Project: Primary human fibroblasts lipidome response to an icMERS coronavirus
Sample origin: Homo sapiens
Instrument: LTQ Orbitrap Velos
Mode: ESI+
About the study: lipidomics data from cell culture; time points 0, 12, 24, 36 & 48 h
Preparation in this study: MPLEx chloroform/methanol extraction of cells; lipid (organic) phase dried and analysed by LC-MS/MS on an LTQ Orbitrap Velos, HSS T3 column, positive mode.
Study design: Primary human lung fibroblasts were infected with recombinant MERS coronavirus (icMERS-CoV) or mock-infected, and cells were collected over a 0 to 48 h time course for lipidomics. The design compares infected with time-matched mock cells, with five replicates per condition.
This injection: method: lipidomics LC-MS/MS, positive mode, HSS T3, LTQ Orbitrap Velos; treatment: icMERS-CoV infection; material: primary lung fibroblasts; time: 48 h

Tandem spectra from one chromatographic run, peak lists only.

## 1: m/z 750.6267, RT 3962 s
{"mass_to_charge": [184.0580, 185.0517, 186.0162, 364.3884, 626.7442], "relInt": [100, 25, 8, 4, 18]}

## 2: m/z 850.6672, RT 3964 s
{"mass_to_charge": [184.0123, 667.7766, 709.8315, 790.7800, 791.7435, 807.7586], "relInt": [73, 13, 5, 19, 100, 6]}

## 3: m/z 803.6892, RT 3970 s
{"mass_to_charge": [184.0246, 185.0299, 185.9748, 662.7561, 784.9644, 785.8660], "relInt": [100, 17, 6, 44, 7, 17]}

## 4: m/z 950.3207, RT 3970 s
{"mass_to_charge": [149.0446, 177.0762, 184.0733, 207.0320, 209.0112, 221.0842, 223.0636, 225.0428, 239.0947, 251.0948, 281.0509, 299.0615, 355.0686], "relInt": [15, 4, 31, 11, 6, 31, 59, 66, 11, 100, 16, 15, 7]}

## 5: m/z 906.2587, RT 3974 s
{"mass_to_charge": [149.0448, 167.0555, 184.0733, 207.0322, 221.0843, 225.0429, 239.0949, 266.9991, 281.0510, 285.0095, 299.0616, 341.0174, 344.9764, 355.0699, 359.0282, 400.9842, 415.0366, 429.0882], "relInt": [44, 8, 11, 7, 65, 38, 25, 10, 43, 28, 41, 67, 8, 100, 72, 17, 20, 31]}

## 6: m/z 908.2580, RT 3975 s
{"mass_to_charge": [149.0448, 221.0843, 225.0430, 239.0949, 281.0511, 285.0094, 299.0615, 341.0175, 342.0179, 343.0156, 355.0699, 356.0702, 357.0673, 359.0283, 360.0288, 361.0260, 429.0877, 431.0858], "relInt": [71, 92, 51, 32, 49, 35, 45, 66, 33, 36, 100, 42, 55, 73, 30, 35, 23, 20]}

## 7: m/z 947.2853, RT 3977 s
{"mass_to_charge": [124.9997, 146.9813, 184.0734, 185.0772, 186.0762, 306.0091, 342.0925], "relInt": [11, 4, 100, 13, 5, 12, 4]}

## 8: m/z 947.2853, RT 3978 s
{"mass_to_charge": [492.4793, 520.5538, 643.6434, 729.7844, 804.7750, 812.1816, 816.8992, 828.9537, 861.9319, 862.9249, 865.9266, 886.7769, 887.8247, 888.8440, 903.8175, 929.0271, 930.1104, 938.9064], "relInt": [38, 44, 23, 26, 29, 34, 63, 23, 46, 54, 48, 61, 100, 38, 47, 69, 38, 30]}

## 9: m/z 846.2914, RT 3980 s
{"mass_to_charge": [147.0656, 149.0448, 167.0554, 184.0733, 207.0323, 209.0115, 221.0843, 225.0429, 239.0950, 281.0510, 295.1030, 299.0616, 355.0701, 369.1213, 787.5598], "relInt": [8, 46, 8, 26, 13, 4, 100, 71, 40, 35, 26, 34, 13, 9, 7]}

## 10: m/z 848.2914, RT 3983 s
{"mass_to_charge": [147.0654, 149.0448, 184.0732, 207.0321, 221.0843, 222.0846, 223.0806, 225.0429, 226.0426, 227.0392, 239.0950, 281.0509, 282.0511, 283.0482, 295.1031, 297.1008, 299.0616, 300.0626], "relInt": [8, 44, 100, 12, 72, 16, 14, 59, 12, 13, 32, 25, 9, 9, 16, 7, 20, 8]}

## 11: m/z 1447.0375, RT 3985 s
{"mass_to_charge": [529.3420, 575.6893, 770.9452, 792.7999, 825.3241, 827.6952, 839.3688, 853.4126, 854.5790, 870.7671, 871.6863, 872.9585, 899.5997, 1109.3894, 1249.2664, 1403.3005, 1412.1465, 1429.3059], "relInt": [18, 28, 28, 25, 23, 17, 25, 24, 35, 17, 48, 100, 22, 27, 22, 28, 19, 56]}

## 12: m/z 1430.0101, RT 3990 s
{"mass_to_charge": [550.5980, 578.7164, 603.6891, 605.6260, 719.6128, 746.8625, 850.6418, 852.6729, 853.6799, 855.3481, 879.7136, 880.7722, 1093.1141, 1147.8779, 1368.6274, 1370.7242, 1385.4788, 1412.3306], "relInt": [24, 42, 28, 24, 37, 23, 27, 100, 33, 42, 48, 23, 25, 24, 58, 26, 22, 58]}

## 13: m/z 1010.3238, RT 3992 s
{"mass_to_charge": [237.0543, 311.1888, 341.0779, 355.1573, 371.2055, 408.4267, 429.2067, 445.2178, 459.2936, 603.7059, 681.3767, 755.3048, 829.3698, 950.8057, 978.5995, 992.2592, 993.2033], "relInt": [100, 30, 8, 10, 10, 6, 8, 4, 15, 11, 5, 5, 8, 4, 7, 10, 9]}

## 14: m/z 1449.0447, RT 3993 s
{"mass_to_charge": [576.6225, 577.6457, 603.7554, 822.6012, 845.5339, 846.5768, 853.6704, 854.7552, 855.5667, 856.5824, 871.6875, 872.6680, 873.6395, 874.7448, 882.7343, 899.6212, 1193.8390, 1403.9404], "relInt": [23, 40, 24, 11, 34, 18, 52, 45, 20, 45, 32, 52, 100, 65, 26, 31, 13, 15]}

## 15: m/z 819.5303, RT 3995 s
{"mass_to_charge": [184.0733, 185.0768, 186.0776], "relInt": [100, 29, 18]}

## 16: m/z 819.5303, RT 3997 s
{"mass_to_charge": [184.0012, 185.0056, 186.0779, 187.1112, 322.0270, 445.5377, 463.5490, 634.7875, 760.6370, 800.8896, 801.8729, 802.6742], "relInt": [45, 13, 8, 5, 20, 70, 100, 20, 16, 8, 16, 11]}

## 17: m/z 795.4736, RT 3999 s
{"mass_to_charge": [184.0080, 185.0627, 264.3046, 340.1342, 421.4805, 612.7312, 653.7073, 654.7756, 735.7082, 736.6703, 739.8275, 776.9907, 777.8553, 778.6736], "relInt": [100, 7, 6, 5, 41, 8, 5, 20, 78, 57, 5, 5, 16, 7]}

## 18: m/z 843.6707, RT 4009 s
{"mass_to_charge": [184.0300, 185.0056, 186.0741, 702.8079, 825.9157], "relInt": [100, 18, 4, 8, 21]}

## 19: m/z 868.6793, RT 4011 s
{"mass_to_charge": [184.0036, 524.2759, 661.7977, 683.7004, 727.8276, 783.6993, 808.9011, 809.7087, 810.8049, 850.7247], "relInt": [100, 5, 4, 13, 18, 8, 6, 9, 7, 17]}

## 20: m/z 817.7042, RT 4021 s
{"mass_to_charge": [184.0124, 185.0117, 185.9988, 799.8063], "relInt": [100, 27, 8, 27]}

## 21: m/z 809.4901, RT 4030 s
{"mass_to_charge": [340.0345, 417.4891, 435.4959, 749.6705, 750.7089, 792.0560, 792.6725], "relInt": [18, 59, 100, 9, 23, 4, 8]}

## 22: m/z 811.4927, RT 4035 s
{"mass_to_charge": [97.1012, 118.0088, 137.1315, 146.9817, 184.0733, 193.0299, 212.7775, 340.0042, 341.0076, 342.0005, 376.6971, 465.7514, 553.0651, 582.3163, 627.5254, 751.5104], "relInt": [9, 5, 6, 12, 100, 5, 4, 17, 7, 10, 5, 5, 5, 5, 7, 8]}

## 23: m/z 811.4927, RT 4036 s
{"mass_to_charge": [184.0502, 335.3189, 340.0844, 342.1248, 417.4179, 435.4131, 436.4649, 437.5376, 627.6704, 628.7370, 751.5611, 752.7145, 772.8238, 792.9030, 793.8956, 794.6183], "relInt": [24, 4, 19, 18, 54, 80, 48, 93, 13, 7, 100, 58, 4, 4, 18, 22]}

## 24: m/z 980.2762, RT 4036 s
{"mass_to_charge": [147.0657, 149.0448, 167.0552, 207.0326, 221.0844, 225.0430, 239.0949, 266.9991, 281.0510, 285.0093, 299.0617, 341.0175, 344.9767, 355.0699, 359.0284, 400.9842, 415.0367, 429.0885], "relInt": [13, 84, 12, 13, 98, 60, 34, 13, 100, 40, 98, 84, 20, 96, 91, 19, 48, 28]}

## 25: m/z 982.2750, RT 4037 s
{"mass_to_charge": [149.0447, 221.0843, 225.0430, 239.0946, 281.0509, 282.0513, 283.0478, 285.0095, 299.0617, 341.0177, 342.0190, 355.0695, 356.0696, 357.0672, 359.0285, 360.0277, 361.0263, 415.0361], "relInt": [100, 97, 70, 42, 89, 33, 27, 32, 77, 64, 27, 70, 30, 34, 71, 28, 27, 29]}

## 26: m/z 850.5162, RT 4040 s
{"mass_to_charge": [184.0027, 667.7501, 709.7924, 790.7569, 791.6857, 841.2835], "relInt": [100, 8, 5, 59, 60, 8]}

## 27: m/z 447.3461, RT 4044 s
{"mass_to_charge": [85.0364, 99.0535, 141.0644, 148.9439, 289.1430, 307.2091], "relInt": [22, 17, 77, 6, 100, 34]}

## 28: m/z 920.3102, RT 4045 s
{"mass_to_charge": [147.0657, 149.0448, 184.0734, 185.0771, 207.0323, 221.0843, 225.0430, 239.0950, 281.0510, 295.1029, 299.0617, 355.0699, 654.6169], "relInt": [5, 28, 100, 9, 9, 56, 43, 22, 19, 10, 18, 7, 4]}

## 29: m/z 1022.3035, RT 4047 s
{"mass_to_charge": [184.0731, 290.7103, 329.9595, 330.9608, 331.9640, 348.9681, 389.0331, 390.0327, 591.4073, 821.5798], "relInt": [9, 5, 12, 100, 9, 4, 5, 24, 5, 7]}

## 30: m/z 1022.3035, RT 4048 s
{"mass_to_charge": [330.9850, 390.1892, 391.1417, 527.8098, 839.7766, 840.8489, 879.8020, 895.2828, 962.4188, 963.7737, 964.8781, 979.0518, 1005.1324, 1006.0942], "relInt": [12, 23, 4, 5, 12, 6, 5, 4, 10, 100, 32, 6, 33, 18]}

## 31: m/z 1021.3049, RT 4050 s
{"mass_to_charge": [329.9059, 331.0300, 388.1217, 389.1401, 390.0243, 496.6547, 497.6913, 524.6654, 525.6205, 820.6866, 837.7117, 838.6075, 961.6844, 962.6603, 1003.3029, 1004.0045], "relInt": [4, 7, 9, 12, 22, 28, 19, 29, 23, 4, 9, 18, 36, 100, 9, 4]}

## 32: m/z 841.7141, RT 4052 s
{"mass_to_charge": [184.0068, 781.8134, 782.7736, 823.8188], "relInt": [100, 11, 8, 31]}

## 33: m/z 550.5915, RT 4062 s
{"mass_to_charge": [267.2884, 270.3134, 284.3370, 294.3392, 295.3014, 296.3471, 300.3605, 531.7388, 532.7068, 533.6967], "relInt": [14, 6, 14, 32, 6, 33, 5, 6, 100, 38]}

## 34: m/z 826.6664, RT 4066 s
{"mass_to_charge": [184.0158, 685.7192, 767.0831, 767.7466, 808.9772], "relInt": [100, 8, 5, 17, 8]}

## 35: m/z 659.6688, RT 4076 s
{"mass_to_charge": [239.1641, 253.2678, 267.3225, 281.3060, 295.2768, 309.3577, 323.3083, 337.4018, 365.4250, 379.4164, 449.5515, 477.6729, 491.6568, 533.8054, 603.7039, 623.7795, 641.7905, 642.8087], "relInt": [7, 8, 14, 13, 8, 13, 15, 11, 9, 10, 7, 10, 11, 9, 10, 8, 100, 11]}

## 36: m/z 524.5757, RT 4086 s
{"mass_to_charge": [268.3246, 506.7007, 507.6824], "relInt": [38, 100, 13]}

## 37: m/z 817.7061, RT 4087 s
{"mass_to_charge": [184.0162, 184.9887, 185.9872, 799.8336], "relInt": [100, 22, 7, 23]}

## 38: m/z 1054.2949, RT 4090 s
{"mass_to_charge": [147.0654, 149.0447, 167.0552, 221.0842, 225.0428, 239.0948, 266.9991, 281.0509, 285.0095, 299.0615, 326.9658, 341.0172, 344.9764, 355.0697, 359.0282, 400.9840, 415.0360, 429.0872], "relInt": [10, 58, 9, 76, 48, 30, 13, 68, 36, 64, 10, 50, 17, 100, 52, 16, 34, 11]}

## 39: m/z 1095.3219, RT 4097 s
{"mass_to_charge": [490.5244, 492.4036, 493.5110, 512.4843, 605.7451, 782.6613, 798.0678, 861.9438, 934.7905, 1034.1058, 1035.2250, 1035.9136, 1036.9725, 1057.0918, 1060.0652, 1077.2688, 1078.2164, 1085.8690], "relInt": [13, 8, 9, 12, 14, 9, 11, 9, 9, 9, 23, 13, 20, 12, 9, 100, 50, 12]}

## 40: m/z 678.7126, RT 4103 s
{"mass_to_charge": [367.4554, 594.8830, 618.8159, 642.7712, 643.8334, 649.9320, 659.9843, 660.9076, 661.8271], "relInt": [8, 10, 4, 4, 18, 5, 6, 100, 86]}

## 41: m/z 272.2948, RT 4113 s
{"mass_to_charge": [97.1147, 153.0069, 168.1659, 194.0557, 254.2643, 255.1732], "relInt": [13, 8, 4, 5, 100, 39]}

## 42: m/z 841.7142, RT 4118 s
{"mass_to_charge": [183.9952, 781.7272, 782.7752, 823.8093], "relInt": [100, 10, 10, 30]}

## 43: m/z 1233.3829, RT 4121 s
{"mass_to_charge": [281.1019, 283.0822, 311.1278, 312.1161, 356.0867, 371.2799, 607.2509, 627.7324, 748.7654, 756.2906, 839.6284, 979.2455, 981.6571, 1052.4644, 1053.4261, 1177.1382, 1202.4353, 1216.1775], "relInt": [27, 29, 29, 59, 25, 30, 83, 49, 26, 36, 37, 34, 35, 43, 100, 28, 36, 39]}

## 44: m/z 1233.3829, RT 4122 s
{"mass_to_charge": [311.1016, 355.1799, 370.1838, 385.2674, 445.1525, 446.1928, 476.5063, 534.1638, 838.6762, 872.9472, 899.5133, 904.2432, 958.8762, 980.6452, 1067.8955, 1215.0609, 1216.1499, 1221.7283], "relInt": [100, 25, 23, 27, 23, 21, 31, 27, 25, 30, 22, 27, 27, 28, 21, 29, 26, 21]}

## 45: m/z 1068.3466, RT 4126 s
{"mass_to_charge": [147.0659, 149.0447, 167.0549, 207.0321, 209.0117, 221.0842, 225.0429, 239.0948, 281.0508, 285.0099, 295.1027, 299.0615, 355.0692], "relInt": [8, 48, 8, 14, 6, 100, 73, 33, 36, 5, 14, 34, 12]}

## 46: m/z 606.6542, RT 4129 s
{"mass_to_charge": [284.2929, 298.3301, 312.3320, 326.3784, 340.3985, 588.7370, 589.7424], "relInt": [86, 7, 5, 11, 100, 10, 7]}

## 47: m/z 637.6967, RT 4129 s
{"mass_to_charge": [92.9239, 101.9618, 108.8642, 121.0101, 259.2067, 385.3230, 509.9051, 578.2994, 581.2435, 591.6285, 637.7049], "relInt": [3, 3, 3, 3, 7, 3, 3, 6, 5, 6, 100]}

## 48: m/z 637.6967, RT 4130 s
{"mass_to_charge": [205.1748, 259.2909, 301.3686, 311.3708, 339.4091, 340.4197, 537.6025, 544.7669, 563.9163, 567.7709, 577.7045, 578.4650, 581.3990, 591.8068, 602.7338, 619.6710, 620.8492, 621.7007], "relInt": [8, 18, 11, 7, 11, 9, 13, 7, 8, 10, 18, 31, 32, 19, 12, 100, 40, 7]}

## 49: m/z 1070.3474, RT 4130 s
{"mass_to_charge": [147.0649, 149.0446, 167.0554, 207.0329, 209.0111, 221.0841, 222.0833, 225.0427, 226.0432, 227.0373, 239.0947, 266.9964, 281.0506, 282.0525, 283.0488, 285.0089, 299.0622, 300.0638], "relInt": [13, 67, 10, 15, 7, 84, 12, 100, 20, 8, 33, 7, 30, 11, 7, 10, 33, 9]}

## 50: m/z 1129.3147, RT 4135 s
{"mass_to_charge": [149.0446, 221.0842, 222.0847, 225.0430, 239.0945, 281.0507, 285.0098, 299.0614, 300.0624, 341.0176, 342.0180, 355.0699, 356.0697, 357.0665, 359.0278, 360.0278, 361.0247, 415.0367], "relInt": [86, 100, 19, 64, 40, 72, 41, 63, 23, 56, 23, 86, 31, 22, 58, 22, 21, 20]}

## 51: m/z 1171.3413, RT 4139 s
{"mass_to_charge": [449.7394, 466.4927, 490.4062, 532.4646, 546.5530, 547.3961, 574.7460, 799.8947, 823.7023, 874.5550, 919.6521, 955.0105, 992.0455, 1072.3086, 1118.0753, 1125.2825, 1153.2659, 1161.9860], "relInt": [15, 22, 17, 52, 34, 16, 22, 15, 16, 22, 100, 21, 18, 16, 15, 19, 47, 23]}

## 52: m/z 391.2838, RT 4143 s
{"mass_to_charge": [71.0801, 113.0735, 148.9790, 167.0008, 261.0765, 279.1428], "relInt": [10, 24, 100, 23, 14, 91]}

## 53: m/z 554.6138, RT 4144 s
{"mass_to_charge": [535.8617, 536.8248], "relInt": [100, 6]}

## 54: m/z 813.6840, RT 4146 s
{"mass_to_charge": [183.9973, 753.6382, 754.6169, 795.7390], "relInt": [100, 11, 4, 29]}

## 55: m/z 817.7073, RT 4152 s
{"mass_to_charge": [184.0302, 185.0254, 186.0035, 799.8743], "relInt": [100, 18, 6, 22]}

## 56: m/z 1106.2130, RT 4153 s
{"mass_to_charge": [553.0433, 553.7482, 554.5594], "relInt": [100, 80, 28]}

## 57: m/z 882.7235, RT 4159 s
{"mass_to_charge": [504.5985, 535.6044, 549.6130, 561.5570, 563.5570, 575.5314, 583.6059, 597.5826, 609.6893, 611.5490, 613.6213, 741.8268, 822.6410, 823.7174, 847.9300, 864.1072, 865.2215, 865.9097], "relInt": [8, 19, 17, 69, 62, 9, 12, 24, 19, 27, 21, 46, 12, 19, 16, 12, 37, 100]}

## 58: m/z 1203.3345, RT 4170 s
{"mass_to_charge": [281.0150, 282.0060, 325.0182, 341.0211, 342.0638, 355.1116, 356.1285, 358.9817, 414.9895, 429.1876, 430.0967, 503.1422, 504.2553, 650.7857, 651.8821, 1170.2194, 1185.2211, 1186.4503], "relInt": [67, 28, 22, 70, 27, 90, 26, 12, 16, 100, 64, 40, 31, 9, 10, 12, 15, 9]}

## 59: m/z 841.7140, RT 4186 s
{"mass_to_charge": [183.9776, 781.7587, 782.8431, 783.8159, 823.9109], "relInt": [100, 5, 12, 13, 28]}

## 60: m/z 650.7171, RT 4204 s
{"mass_to_charge": [310.3694, 633.6257], "relInt": [5, 100]}
